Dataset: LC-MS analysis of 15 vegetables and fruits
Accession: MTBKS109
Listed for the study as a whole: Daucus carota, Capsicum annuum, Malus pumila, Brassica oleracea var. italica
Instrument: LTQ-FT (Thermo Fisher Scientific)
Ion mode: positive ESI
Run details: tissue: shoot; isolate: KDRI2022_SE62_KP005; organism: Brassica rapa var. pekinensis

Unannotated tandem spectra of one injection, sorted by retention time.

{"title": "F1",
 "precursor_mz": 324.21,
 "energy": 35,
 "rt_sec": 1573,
 "peaks": {"212.09": 32,"268.14": 999}}

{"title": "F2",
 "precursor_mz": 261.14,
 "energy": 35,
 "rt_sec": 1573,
 "peaks": {"85.94": 126,"129.99": 48,"147.89": 999,"215.02": 41,"243.03": 175}}

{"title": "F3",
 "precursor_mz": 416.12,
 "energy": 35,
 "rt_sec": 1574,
 "peaks": {"149.88": 797,"152.01": 31,"168.03": 999,"301.08": 100,"398.12": 53,"404.07": 34,"404.74": 34}}

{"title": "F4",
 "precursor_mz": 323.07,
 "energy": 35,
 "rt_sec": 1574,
 "peaks": {"129.85": 970,"158.07": 52,"175.10": 59,"190.06": 42,"253.77": 35,"258.60": 681,"263.09": 52,"273.66": 33,"278.10": 42,"285.71": 703,"287.00": 57,"291.50": 431,"292.18": 130,"294.17": 36,"305.05": 465,"306.23": 105,"308.19": 57,"311.51": 56,"313.24": 41,"314.54": 999,"315.17": 131,"317.10": 65}}

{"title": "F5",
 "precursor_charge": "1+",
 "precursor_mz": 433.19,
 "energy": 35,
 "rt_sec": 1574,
 "peaks": {"147.91": 117,"158.93": 32,"229.07": 46,"247.12": 999,"257.63": 69,"267.77": 54,"286.03": 880,"397.14": 170,"411.18": 37,"415.21": 921,"421.59": 40}}

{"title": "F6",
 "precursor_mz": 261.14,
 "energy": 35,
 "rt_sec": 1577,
 "peaks": {"85.94": 158,"129.98": 52,"147.92": 999,"215.09": 36,"243.06": 193}}

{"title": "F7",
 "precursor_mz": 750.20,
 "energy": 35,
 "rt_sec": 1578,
 "peaks": {"245.19": 586,"429.26": 405,"484.58": 719,"527.02": 488,"587.23": 845,"595.01": 360,"617.32": 816,"621.40": 230,"630.50": 999,"634.91": 387,"645.54": 668,"652.21": 326,"669.86": 336,"685.18": 842,"692.22": 276,"696.12": 801,"705.25": 573,"731.08": 653,"731.69": 310,"732.67": 666}}

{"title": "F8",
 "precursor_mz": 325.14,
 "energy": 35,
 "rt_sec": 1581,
 "peaks": {"145.93": 147,"212.07": 33,"268.13": 999,"269.11": 325,"307.66": 183}}

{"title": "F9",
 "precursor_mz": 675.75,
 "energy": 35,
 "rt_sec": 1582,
 "peaks": {"228.09": 244,"244.05": 141,"248.11": 630,"281.05": 140,"301.26": 130,"315.13": 321,"332.14": 142,"347.15": 513,"374.87": 167,"400.82": 401,"414.99": 88,"495.21": 167,"500.47": 824,"513.35": 999,"556.41": 662,"594.63": 580,"595.92": 507,"657.04": 603,"666.81": 692}}

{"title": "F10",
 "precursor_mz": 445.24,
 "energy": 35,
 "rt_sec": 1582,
 "peaks": {"158.04": 90,"203.10": 999,"213.03": 66,"224.03": 48,"227.05": 75,"245.03": 47,"251.15": 53,"251.94": 88,"269.15": 296,"270.10": 186,"280.24": 73,"287.18": 799,"296.98": 110,"312.18": 159,"330.07": 90,"349.72": 51,"375.35": 97,"383.22": 65,"400.23": 80,"427.11": 485,"433.64": 47,"435.73": 57}}

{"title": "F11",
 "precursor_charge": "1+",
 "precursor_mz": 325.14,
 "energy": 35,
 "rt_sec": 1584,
 "peaks": {"145.92": 184,"268.11": 999,"269.15": 226,"307.73": 212}}

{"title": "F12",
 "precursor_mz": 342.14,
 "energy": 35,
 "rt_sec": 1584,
 "peaks": {"179.95": 999,"324.06": 63}}

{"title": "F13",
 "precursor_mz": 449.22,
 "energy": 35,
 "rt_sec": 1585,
 "peaks": {"158.96": 39,"174.90": 39,"203.09": 130,"221.08": 501,"229.08": 68,"286.09": 75,"287.04": 65,"312.15": 188,"330.12": 207,"343.36": 34,"386.77": 44,"395.32": 324,"413.20": 888,"424.58": 37,"431.14": 999,"432.05": 45,"437.86": 39,"441.48": 34,"442.92": 31}}

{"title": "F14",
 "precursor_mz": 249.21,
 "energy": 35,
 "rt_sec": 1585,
 "peaks": {"100.88": 68,"114.91": 312,"116.93": 99,"172.89": 999,"174.92": 85,"191.06": 32,"192.89": 47,"203.02": 145,"220.95": 45,"231.01": 257,"242.88": 38}}

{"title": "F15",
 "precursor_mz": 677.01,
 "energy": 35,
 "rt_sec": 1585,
 "peaks": {"277.42": 539,"315.68": 444,"385.91": 847,"404.11": 161,"459.42": 161,"461.90": 236,"476.64": 508,"477.27": 216,"490.27": 276,"496.81": 547,"500.39": 244,"514.21": 356,"527.41": 708,"567.04": 221,"571.22": 200,"587.66": 999,"620.63": 401,"641.24": 308,"646.29": 364,"658.06": 207,"659.38": 372,"660.29": 281}}

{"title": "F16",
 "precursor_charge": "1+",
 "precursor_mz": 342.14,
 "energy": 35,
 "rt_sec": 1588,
 "peaks": {"179.98": 999}}

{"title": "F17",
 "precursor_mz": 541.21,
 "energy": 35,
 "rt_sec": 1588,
 "peaks": {"179.11": 35,"183.82": 56,"361.06": 158,"362.13": 437,"379.20": 999,"412.19": 31,"523.27": 195}}

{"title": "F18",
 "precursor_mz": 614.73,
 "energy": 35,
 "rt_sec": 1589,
 "peaks": {"251.02": 177,"254.83": 341,"332.20": 491,"356.12": 330,"425.21": 179,"441.32": 181,"452.27": 813,"482.05": 222,"484.83": 546,"494.02": 178,"552.14": 573,"556.22": 180,"569.62": 999,"579.84": 385,"582.30": 540,"586.16": 311,"587.82": 283,"593.84": 726,"596.39": 357,"597.23": 203,"598.52": 245,"602.99": 397}}

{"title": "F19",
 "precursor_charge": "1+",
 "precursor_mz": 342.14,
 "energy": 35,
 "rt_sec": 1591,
 "peaks": {"179.99": 999}}

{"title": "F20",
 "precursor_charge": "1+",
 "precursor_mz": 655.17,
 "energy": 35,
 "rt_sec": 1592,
 "peaks": {"240.97": 42,"355.17": 73,"376.10": 208,"409.14": 37,"451.10": 211,"505.17": 85,"526.22": 999,"562.17": 40,"580.15": 403,"637.21": 67}}

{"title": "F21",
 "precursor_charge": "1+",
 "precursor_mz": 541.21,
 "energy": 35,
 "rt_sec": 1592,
 "peaks": {"155.95": 46,"172.97": 35,"179.01": 78,"183.81": 92,"361.11": 129,"362.15": 385,"379.12": 999,"412.28": 31,"523.15": 214,"524.03": 44}}

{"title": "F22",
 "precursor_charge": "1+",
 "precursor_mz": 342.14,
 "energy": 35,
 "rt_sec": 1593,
 "peaks": {"179.98": 685,"180.98": 999,"228.13": 34,"336.60": 33}}

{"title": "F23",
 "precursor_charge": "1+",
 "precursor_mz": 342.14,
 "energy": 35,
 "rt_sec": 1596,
 "peaks": {"180.02": 732,"181.07": 999,"228.06": 44}}

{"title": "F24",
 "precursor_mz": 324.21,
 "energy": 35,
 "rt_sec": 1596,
 "peaks": {"268.08": 999}}

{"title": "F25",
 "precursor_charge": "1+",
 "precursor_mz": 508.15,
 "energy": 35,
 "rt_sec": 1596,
 "peaks": {"182.92": 126,"207.13": 95,"225.03": 999,"284.03": 171,"301.51": 33,"345.82": 992,"369.07": 140,"374.87": 31,"379.32": 54,"386.10": 42,"387.13": 500,"433.04": 46,"436.59": 45,"441.46": 54,"450.15": 30,"459.28": 42,"463.29": 50,"475.77": 30,"486.97": 37,"490.16": 42,"491.14": 44,"498.89": 32}}

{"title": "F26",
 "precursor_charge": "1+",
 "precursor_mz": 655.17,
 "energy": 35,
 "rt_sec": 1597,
 "peaks": {"355.15": 76,"376.03": 205,"451.13": 246,"505.10": 67,"508.15": 31,"526.08": 999,"562.21": 41,"580.23": 422,"637.24": 59}}

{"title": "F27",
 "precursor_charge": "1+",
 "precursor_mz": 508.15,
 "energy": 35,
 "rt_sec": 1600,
 "peaks": {"180.87": 46,"183.04": 121,"206.95": 87,"225.08": 999,"284.03": 61,"301.00": 38,"341.34": 36,"345.84": 907,"369.08": 87,"377.89": 47,"387.00": 477,"486.93": 32,"488.00": 79,"490.18": 118}}

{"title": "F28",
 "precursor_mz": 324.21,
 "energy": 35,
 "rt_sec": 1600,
 "peaks": {"212.00": 36,"268.12": 999}}

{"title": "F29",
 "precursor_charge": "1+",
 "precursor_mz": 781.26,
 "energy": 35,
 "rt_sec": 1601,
 "peaks": {"270.11": 219,"324.72": 191,"496.10": 142,"582.65": 307,"594.32": 214,"639.45": 373,"649.07": 341,"716.73": 291,"738.29": 255,"739.08": 817,"739.87": 380,"744.67": 999,"762.78": 210,"766.74": 274}}

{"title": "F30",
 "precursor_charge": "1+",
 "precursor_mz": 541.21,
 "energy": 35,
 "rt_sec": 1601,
 "peaks": {"155.96": 38,"179.12": 70,"183.84": 99,"361.14": 145,"362.09": 306,"379.09": 999,"411.99": 70,"519.24": 31,"523.21": 217}}

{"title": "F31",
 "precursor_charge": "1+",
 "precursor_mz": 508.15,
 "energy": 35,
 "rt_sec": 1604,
 "peaks": {"183.01": 70,"206.98": 88,"225.00": 999,"284.17": 132,"345.87": 753,"369.09": 111,"386.98": 533,"454.08": 81,"460.00": 36,"487.39": 30,"490.01": 42}}

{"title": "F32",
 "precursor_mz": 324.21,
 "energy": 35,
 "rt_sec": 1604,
 "peaks": {"268.10": 999}}

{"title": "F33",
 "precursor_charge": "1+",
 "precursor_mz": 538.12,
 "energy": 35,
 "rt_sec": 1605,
 "peaks": {"230.94": 54,"306.07": 101,"316.99": 46,"334.07": 999,"409.03": 853,"520.10": 114}}

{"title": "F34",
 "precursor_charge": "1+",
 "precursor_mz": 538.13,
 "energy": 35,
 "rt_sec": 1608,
 "peaks": {"231.05": 74,"306.06": 79,"317.07": 46,"334.03": 999,"409.01": 671,"520.15": 93}}

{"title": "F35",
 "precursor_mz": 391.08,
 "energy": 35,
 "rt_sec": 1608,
 "peaks": {"148.94": 999,"166.92": 208,"220.11": 65,"221.04": 58,"229.96": 40,"260.11": 44,"260.76": 90,"278.87": 276,"293.19": 32,"293.95": 164,"351.69": 33,"372.25": 49,"373.15": 207,"374.05": 41,"381.79": 87}}

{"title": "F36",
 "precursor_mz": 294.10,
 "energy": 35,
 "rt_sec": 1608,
 "peaks": {"128.97": 86,"131.96": 999,"248.10": 54,"249.08": 344,"276.04": 173,"277.09": 58,"281.67": 44,"285.01": 223,"287.86": 84}}

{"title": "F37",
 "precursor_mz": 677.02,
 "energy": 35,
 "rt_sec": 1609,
 "peaks": {"249.21": 235,"253.26": 161,"394.98": 271,"418.14": 129,"450.14": 160,"462.45": 184,"497.18": 143,"512.60": 227,"514.64": 573,"515.55": 458,"529.12": 223,"547.11": 166,"548.11": 726,"561.38": 266,"572.18": 823,"603.40": 539,"610.58": 175,"613.99": 236,"633.54": 296,"654.88": 999,"656.44": 135,"659.12": 993}}

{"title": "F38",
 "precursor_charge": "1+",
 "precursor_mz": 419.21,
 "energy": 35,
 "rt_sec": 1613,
 "peaks": {"189.10": 217,"212.95": 33,"231.02": 73,"268.08": 91,"285.90": 234,"293.50": 34,"294.15": 227,"311.91": 896,"330.07": 392,"355.04": 65,"383.05": 305,"401.09": 999,"410.02": 43}}

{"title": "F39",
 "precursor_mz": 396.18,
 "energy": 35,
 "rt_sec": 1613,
 "peaks": {"217.02": 182,"234.14": 999,"378.12": 102,"379.13": 34}}

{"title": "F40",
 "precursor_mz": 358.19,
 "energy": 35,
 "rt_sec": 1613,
 "peaks": {"151.06": 176,"196.06": 44,"225.04": 32,"228.92": 38,"312.88": 999,"316.95": 50,"326.06": 69,"339.96": 94,"341.43": 84,"346.46": 119,"347.14": 83,"349.02": 242,"351.95": 240,"352.92": 35}}

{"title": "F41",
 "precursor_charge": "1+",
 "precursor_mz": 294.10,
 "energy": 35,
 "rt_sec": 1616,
 "peaks": {"131.87": 999,"249.13": 50,"276.09": 48,"277.09": 69}}

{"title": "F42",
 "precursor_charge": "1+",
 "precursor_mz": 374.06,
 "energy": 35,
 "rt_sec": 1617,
 "peaks": {"131.88": 999,"293.24": 47,"293.92": 121,"355.25": 30}}

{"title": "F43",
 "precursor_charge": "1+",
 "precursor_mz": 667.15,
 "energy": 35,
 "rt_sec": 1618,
 "peaks": {"249.06": 464,"270.09": 174,"294.12": 461,"356.00": 214,"461.30": 152,"472.84": 154,"486.91": 559,"492.11": 340,"501.86": 314,"504.42": 258,"505.22": 463,"516.21": 159,"529.41": 313,"530.25": 167,"573.88": 336,"575.57": 313,"623.07": 189,"634.73": 857,"637.02": 205,"640.38": 343,"649.07": 520,"658.52": 999}}

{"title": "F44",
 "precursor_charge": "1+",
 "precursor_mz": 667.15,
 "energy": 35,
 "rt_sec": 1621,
 "peaks": {"315.83": 91,"341.14": 206,"372.94": 275,"408.60": 248,"436.53": 246,"480.75": 711,"505.58": 320,"517.17": 252,"537.95": 204,"542.75": 163,"558.16": 405,"570.37": 274,"592.09": 999,"607.30": 575,"613.52": 111,"621.40": 97,"634.36": 579,"643.86": 162,"649.15": 431,"653.86": 213,"656.85": 410,"657.92": 530}}

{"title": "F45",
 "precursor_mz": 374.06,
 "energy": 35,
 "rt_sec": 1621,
 "peaks": {"131.89": 999,"293.71": 98}}

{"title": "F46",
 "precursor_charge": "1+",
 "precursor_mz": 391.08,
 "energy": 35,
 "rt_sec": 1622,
 "peaks": {"148.87": 999,"149.91": 97,"166.81": 263,"229.93": 165,"243.04": 64,"245.26": 176,"260.90": 200,"262.93": 125,"279.00": 286,"294.39": 166,"295.09": 255,"334.12": 470,"347.16": 78,"356.17": 97,"364.14": 89,"373.13": 140,"374.07": 419,"381.23": 195,"382.66": 113,"383.49": 179,"384.74": 166,"385.86": 111}}

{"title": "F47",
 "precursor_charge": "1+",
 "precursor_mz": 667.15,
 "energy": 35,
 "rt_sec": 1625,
 "peaks": {"269.97": 177,"383.12": 145,"405.27": 315,"436.29": 195,"480.18": 134,"488.47": 219,"504.99": 377,"512.18": 332,"519.45": 351,"530.46": 255,"538.24": 207,"564.42": 273,"574.15": 514,"578.54": 119,"609.16": 535,"613.45": 253,"632.61": 119,"634.21": 999,"634.85": 791,"641.69": 407,"648.05": 298,"648.76": 224}}

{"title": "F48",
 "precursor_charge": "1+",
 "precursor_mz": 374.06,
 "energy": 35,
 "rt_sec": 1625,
 "peaks": {"131.90": 999,"293.91": 87}}

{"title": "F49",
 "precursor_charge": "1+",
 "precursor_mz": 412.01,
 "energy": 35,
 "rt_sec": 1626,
 "peaks": {"213.23": 743,"214.09": 95,"220.90": 122,"233.40": 69,"248.97": 291,"279.28": 159,"297.15": 112,"305.97": 97,"314.94": 475,"332.03": 999,"332.87": 129,"366.25": 78,"376.25": 137,"379.06": 76,"386.97": 79,"388.71": 76,"391.67": 80,"393.26": 248,"394.20": 204,"400.04": 164,"402.57": 113,"403.24": 153}}

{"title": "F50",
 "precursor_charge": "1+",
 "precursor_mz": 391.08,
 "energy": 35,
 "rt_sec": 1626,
 "peaks": {"148.97": 999,"149.94": 91,"166.94": 149,"180.06": 154,"244.03": 154,"245.06": 251,"250.87": 93,"260.58": 237,"263.12": 128,"279.00": 277,"279.97": 145,"294.81": 260,"334.23": 456,"347.01": 156,"364.58": 82,"370.23": 83,"373.07": 201,"373.98": 403,"375.12": 171,"380.91": 89,"383.50": 285,"386.07": 133}}

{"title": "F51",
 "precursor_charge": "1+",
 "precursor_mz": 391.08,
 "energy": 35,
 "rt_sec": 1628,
 "peaks": {"148.92": 999,"166.92": 231,"214.83": 40,"219.00": 33,"228.87": 91,"243.06": 337,"244.16": 69,"260.13": 38,"277.08": 42,"278.92": 464,"293.87": 880,"372.20": 95,"373.15": 283,"373.89": 169,"379.11": 49,"381.95": 128,"382.62": 52,"384.28": 46}}

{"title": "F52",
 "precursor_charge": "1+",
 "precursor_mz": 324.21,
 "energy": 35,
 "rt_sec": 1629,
 "peaks": {"268.12": 999}}

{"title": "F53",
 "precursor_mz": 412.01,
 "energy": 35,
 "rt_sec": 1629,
 "peaks": {"213.05": 643,"228.97": 99,"248.98": 265,"250.06": 142,"265.16": 142,"279.10": 294,"282.18": 88,"296.38": 82,"298.88": 78,"314.94": 523,"330.85": 76,"332.07": 999,"354.30": 115,"366.24": 80,"376.18": 171,"380.62": 93,"393.17": 296,"394.08": 242,"395.26": 94,"399.40": 225,"403.09": 130,"404.09": 100}}

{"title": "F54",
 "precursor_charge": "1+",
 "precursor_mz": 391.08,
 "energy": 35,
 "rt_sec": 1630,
 "peaks": {"148.89": 999,"149.79": 92,"166.94": 144,"180.05": 118,"230.06": 68,"244.10": 116,"245.09": 190,"260.22": 110,"262.86": 88,"278.97": 237,"294.08": 67,"294.90": 62,"334.18": 175,"347.15": 149,"355.18": 64,"368.22": 128,"373.18": 163,"374.20": 250,"376.07": 76,"380.00": 284,"382.12": 94,"383.86": 274}}

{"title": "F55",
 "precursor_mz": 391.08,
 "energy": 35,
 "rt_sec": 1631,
 "peaks": {"131.91": 37,"140.98": 38,"148.93": 999,"166.88": 211,"228.97": 127,"243.08": 208,"244.03": 44,"260.48": 91,"278.83": 212,"286.00": 50,"293.31": 56,"294.02": 483,"301.03": 46,"315.12": 34,"326.54": 50,"331.08": 36,"345.42": 35,"346.86": 36,"372.08": 183,"373.18": 368,"373.91": 80,"384.57": 75}}

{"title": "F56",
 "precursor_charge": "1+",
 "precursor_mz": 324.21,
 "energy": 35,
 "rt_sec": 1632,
 "peaks": {"268.09": 999}}

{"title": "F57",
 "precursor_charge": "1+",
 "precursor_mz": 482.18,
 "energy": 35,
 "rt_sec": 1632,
 "peaks": {"157.04": 69,"192.12": 61,"303.07": 228,"320.13": 999,"353.17": 39,"464.58": 65,"465.30": 249}}

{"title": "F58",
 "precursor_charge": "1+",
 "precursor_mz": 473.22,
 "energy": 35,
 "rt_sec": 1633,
 "peaks": {"196.93": 37,"245.07": 999,"258.96": 197,"277.21": 65,"326.14": 84,"455.17": 62,"459.90": 31,"464.46": 34}}

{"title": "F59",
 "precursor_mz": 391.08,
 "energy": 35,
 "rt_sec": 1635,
 "peaks": {"148.07": 149,"148.95": 999,"166.89": 225,"229.07": 317,"243.08": 80,"244.14": 74,"260.51": 83,"278.34": 62,"279.06": 312,"285.98": 71,"293.86": 301,"300.93": 75,"327.45": 49,"336.79": 119,"345.78": 123,"354.96": 53,"372.33": 94,"373.16": 295,"379.32": 99,"380.97": 65,"381.92": 92,"384.68": 97}}

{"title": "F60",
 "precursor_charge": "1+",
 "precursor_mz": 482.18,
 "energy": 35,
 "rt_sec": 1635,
 "peaks": {"156.95": 51,"192.01": 71,"303.13": 204,"320.11": 999,"465.15": 273}}

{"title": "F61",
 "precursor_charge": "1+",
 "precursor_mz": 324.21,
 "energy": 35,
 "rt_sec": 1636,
 "peaks": {"268.08": 999}}

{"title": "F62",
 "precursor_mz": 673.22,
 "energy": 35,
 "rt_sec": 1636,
 "peaks": {"225.12": 145,"348.61": 447,"372.16": 179,"385.04": 152,"428.23": 238,"474.30": 221,"489.12": 160,"493.08": 273,"511.19": 449,"517.57": 180,"532.28": 421,"534.04": 168,"540.29": 111,"544.22": 322,"557.03": 128,"584.29": 354,"598.67": 170,"610.11": 230,"626.35": 120,"638.47": 999,"654.37": 289,"655.67": 230}}

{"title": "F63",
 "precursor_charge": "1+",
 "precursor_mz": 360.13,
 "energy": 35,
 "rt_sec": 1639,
 "peaks": {"116.99": 37,"134.82": 100,"147.05": 30,"163.01": 55,"180.89": 999,"231.03": 34,"342.12": 179,"342.80": 133,"353.63": 44}}
